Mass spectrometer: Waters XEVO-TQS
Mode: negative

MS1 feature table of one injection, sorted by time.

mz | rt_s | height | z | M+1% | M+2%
267.922 | 1100 | 3.1e6 | - | - | -
248.716 | 1100 | 3.0e6 | - | - | -
114.720 | 1102 | 4.0e6 | - | - | -
169.267 | 1102 | 3.8e6 | - | - | -
76.625 | 1102 | 3.8e6 | - | - | -
141.225 | 1102 | 3.7e6 | - | - | -
179.447 | 1102 | 3.7e6 | - | - | -
173.300 | 1102 | 3.4e6 | - | - | -
277.204 | 1108 | 3.9e6 | - | - | -
242.122 | 1108 | 3.4e6 | - | - | -
159.024 | 1108 | 3.3e6 | - | - | -
274.516 | 1108 | 3.1e6 | - | - | -
197.372 | 1110 | 3.3e6 | - | - | -
314.718 | 1110 | 3.0e6 | - | - | -
241.866 | 1110 | 2.6e6 | - | - | -
277.268 | 1113 | 3.9e6 | - | - | -
242.250 | 1113 | 3.8e6 | - | - | -
276.564 | 1113 | 3.7e6 | - | - | -
134.439 | 1116 | 4.3e6 | - | - | -
133.479 | 1116 | 3.6e6 | - | - | -
267.858 | 1116 | 3.5e6 | - | - | -
137.704 | 1116 | 3.5e6 | - | - | -
241.930 | 1116 | 3.3e6 | - | - | -
154.542 | 1116 | 3.2e6 | - | - | -
294.873 | 1118 | 3.9e6 | - | - | -
159.088 | 1118 | 2.9e6 | - | - | -
137.832 | 1121 | 4.1e6 | - | - | -
326.113 | 1121 | 3.9e6 | - | - | -
336.804 | 1121 | 3.7e6 | - | - | -
297.434 | 1121 | 3.3e6 | - | - | -
94.552 | 1121 | 3.3e6 | - | - | -
199.421 | 1124 | 4.4e6 | - | - | -
212.993 | 1124 | 4.1e6 | - | - | -
171.444 | 1124 | 3.3e6 | - | - | -
62.347 | 1124 | 3.2e6 | - | - | -
326.241 | 1124 | 3.1e6 | - | - | -
168.627 | 1124 | 3.1e6 | - | - | -
155.246 | 1124 | 2.8e6 | - | - | -
311.582 | 1126 | 3.9e6 | - | - | -
76.753 | 1126 | 3.5e6 | - | - | -
336.868 | 1126 | 3.3e6 | - | - | -
326.177 | 1129 | 3.7e6 | - | - | -
242.378 | 1129 | 2.5e6 | - | - | -
184.760 | 1131 | 4.0e6 | - | - | -
227.462 | 1131 | 3.2e6 | - | - | -
311.966 | 1134 | 3.4e6 | - | - | -
168.563 | 1134 | 2.9e6 | - | - | -
276.756 | 1137 | 3.8e6 | - | - | -
281.430 | 1137 | 2.9e6 | - | - | -
94.872 | 1139 | 4.3e6 | - | - | -
76.625 | 1142 | 4.3e6 | - | - | -
138.088 | 1142 | 4.1e6 | - | - | -
226.822 | 1142 | 4.1e6 | - | - | -
325.729 | 1142 | 3.2e6 | - | - | -
239.049 | 1142 | 2.9e6 | - | - | -
249.036 | 1142 | 2.6e6 | - | - | -
212.929 | 1145 | 3.7e6 | - | - | -
213.249 | 1147 | 4.4e6 | - | - | -
255.758 | 1147 | 3.8e6 | - | - | -
241.802 | 1147 | 3.4e6 | - | - | -
225.093 | 1147 | 3.1e6 | - | - | -
267.538 | 1150 | 2.9e6 | - | - | -
142.698 | 1153 | 4.0e6 | - | - | -
264.721 | 1153 | 3.7e6 | - | - | -
336.868 | 1155 | 4.1e6 | - | - | -
220.740 | 1155 | 3.5e6 | - | - | -
226.758 | 1155 | 3.3e6 | - | - | -
325.665 | 1158 | 4.1e6 | - | - | -
141.225 | 1158 | 3.9e6 | - | - | -
213.313 | 1158 | 3.8e6 | - | - | -
284.502 | 1158 | 3.7e6 | - | - | -
325.857 | 1158 | 3.6e6 | - | - | -
337.060 | 1158 | 3.6e6 | - | - | -
238.921 | 1158 | 3.3e6 | - | - | -
269.458 | 1160 | 3.6e6 | - | - | -
268.690 | 1160 | 3.3e6 | - | - | -
280.789 | 1163 | 3.9e6 | - | - | -
94.680 | 1163 | 3.8e6 | - | - | -
156.591 | 1166 | 3.8e6 | - | - | -
94.808 | 1166 | 3.7e6 | - | - | -
169.267 | 1168 | 4.0e6 | - | - | -
220.804 | 1168 | 3.9e6 | - | - | -
238.857 | 1168 | 3.2e6 | - | - | -
326.049 | 1171 | 3.5e6 | - | - | -
255.822 | 1171 | 3.5e6 | - | - | -
212.801 | 1171 | 2.9e6 | - | - | -
311.774 | 1171 | 2.8e6 | - | - | -
269.394 | 1174 | 4.4e6 | - | - | -
339.749 | 1174 | 4.3e6 | - | - | -
268.178 | 1174 | 3.8e6 | - | - | -
241.546 | 1174 | 3.7e6 | - | - | -
248.844 | 1174 | 3.2e6 | - | - | -
115.040 | 1176 | 4.4e6 | - | - | -
184.760 | 1176 | 4.2e6 | - | - | -
213.185 | 1176 | 3.8e6 | - | - | -
309.085 | 1176 | 3.5e6 | - | - | -
367.019 | 1179 | 4.0e6 | - | - | -
154.670 | 1182 | 3.5e6 | - | - | -
292.569 | 1184 | 3.5e6 | - | - | -
297.434 | 1184 | 3.3e6 | - | - | -
